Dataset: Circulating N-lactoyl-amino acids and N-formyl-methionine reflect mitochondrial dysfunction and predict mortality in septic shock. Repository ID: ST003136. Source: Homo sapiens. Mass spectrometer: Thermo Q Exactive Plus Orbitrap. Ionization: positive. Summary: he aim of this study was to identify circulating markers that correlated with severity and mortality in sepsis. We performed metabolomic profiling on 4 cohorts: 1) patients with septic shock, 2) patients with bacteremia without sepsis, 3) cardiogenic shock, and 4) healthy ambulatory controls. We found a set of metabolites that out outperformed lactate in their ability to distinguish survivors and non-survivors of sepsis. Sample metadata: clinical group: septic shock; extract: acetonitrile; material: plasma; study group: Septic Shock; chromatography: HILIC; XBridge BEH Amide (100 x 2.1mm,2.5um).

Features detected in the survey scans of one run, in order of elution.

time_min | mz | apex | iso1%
4.51 | 185.128 | 3.8e4 | -
4.51 | 327.008 | 3.5e4 | -
4.53 | 260.053 | 1.1e6 | 7
4.53 | 154.047 | 9.7e5 | -
4.53 | 168.063 | 7.4e5 | -
4.53 | 146.081 | 6.8e5 | -
4.53 | 194.022 | 6.1e5 | -
4.53 | 162.014 | 6.1e5 | -
4.53 | 105.104 | 4.0e5 | -
4.53 | 262.038 | 4.0e5 | -
4.53 | 225.085 | 3.4e5 | -
4.53 | 144.066 | 3.2e5 | -
4.53 | 359.124 | 2.2e5 | -
4.53 | 157.975 | 2.2e5 | -
4.53 | 90.055 | 1.2e5 | -
4.53 | 107.967 | 1.0e5 | -
4.53 | 203.052 | 9.6e4 | -
4.53 | 159.970 | 9.5e4 | -
4.53 | 72.044 | 7.9e4 | -
4.53 | 279.031 | 6.3e4 | -
4.53 | 204.044 | 6.1e4 | -
4.53 | 147.118 | 5.4e4 | -
4.53 | 175.985 | 4.8e4 | -
4.53 | 386.124 | 4.8e4 | -
4.53 | 446.135 | 4.2e4 | -
4.53 | 265.116 | 4.2e4 | -
4.53 | 136.062 | 4.0e4 | -
4.53 | 196.004 | 3.4e4 | -
4.56 | 246.095 | 5.7e5 | -
4.56 | 102.055 | 4.9e5 | -
4.56 | 222.097 | 4.8e5 | -
4.56 | 85.028 | 3.8e5 | -
4.56 | 243.139 | 2.3e5 | -
4.56 | 151.058 | 2.2e5 | -
4.56 | 148.114 | 2.0e5 | -
4.56 | 148.043 | 1.6e5 | -
4.56 | 87.026 | 1.4e5 | -
4.56 | 217.118 | 1.4e5 | -
4.56 | 220.151 | 1.3e5 | -
4.56 | 240.121 | 1.2e5 | -
4.56 | 106.048 | 1.2e5 | -
4.56 | 159.065 | 1.0e5 | -
4.56 | 189.123 | 8.7e4 | -
4.56 | 158.118 | 5.6e4 | -
4.56 | 112.051 | 5.5e4 | -
4.56 | 100.039 | 4.1e4 | -
4.56 | 122.096 | 3.2e4 | -
4.58 | 440.007 | 6.4e5 | -
4.58 | 561.073 | 5.3e5 | -
4.58 | 302.196 | 2.2e5 | -
4.58 | 563.070 | 2.0e5 | -
4.58 | 195.113 | 1.2e5 | -
4.58 | 222.155 | 9.2e4 | -
4.58 | 163.053 | 8.7e4 | -
4.60 | 519.088 | 1.1e6 | 20
4.60 | 390.009 | 7.8e5 | -
4.60 | 503.615 | 5.6e5 | -
4.60 | 433.999 | 4.4e5 | -
4.60 | 772.154 | 2.2e5 | 56
4.60 | 773.157 | 2.0e5 | -
4.60 | 920.131 | 1.6e5 | 55
4.60 | 769.069 | 1.5e5 | -
4.60 | 392.045 | 1.4e5 | -
4.60 | 511.101 | 1.2e5 | -
4.60 | 481.484 | 1.2e5 | -
4.60 | 392.006 | 1.2e5 | -
4.60 | 330.045 | 7.9e4 | -
4.61 | 224.115 | 7.8e5 | 10
4.61 | 126.012 | 6.5e5 | -
4.61 | 258.024 | 6.5e5 | -
4.61 | 125.004 | 6.3e5 | -
4.61 | 324.058 | 5.4e5 | -
4.61 | 876.167 | 5.4e5 | -
4.61 | 84.081 | 5.2e5 | -
4.61 | 167.027 | 5.0e5 | -
4.61 | 227.005 | 4.7e5 | -
4.61 | 156.022 | 4.7e5 | -
4.61 | 184.528 | 3.2e5 | -
4.61 | 368.048 | 2.7e5 | -
4.61 | 243.065 | 2.6e5 | -
4.61 | 352.053 | 2.6e5 | -
4.61 | 86.095 | 2.6e5 | -
4.61 | 120.281 | 2.4e5 | -
4.61 | 183.033 | 2.4e5 | -
4.61 | 140.999 | 1.9e5 | -
4.61 | 182.025 | 1.8e5 | -
4.61 | 86.095 | 1.7e5 | -
4.61 | 854.160 | 1.7e5 | -
4.61 | 700.632 | 1.5e5 | 100
4.61 | 198.525 | 1.3e5 | -
4.61 | 97.011 | 1.2e5 | -
4.61 | 211.028 | 1.2e5 | -
4.61 | 139.032 | 1.1e5 | -
4.61 | 751.163 | 1.0e5 | 137
4.61 | 200.005 | 9.3e4 | -
4.61 | 277.045 | 7.7e4 | -
4.61 | 219.075 | 6.9e4 | -
4.61 | 107.060 | 4.4e4 | -
4.63 | 732.185 | 9.0e5 | 49
4.63 | 972.247 | 4.4e5 | 71
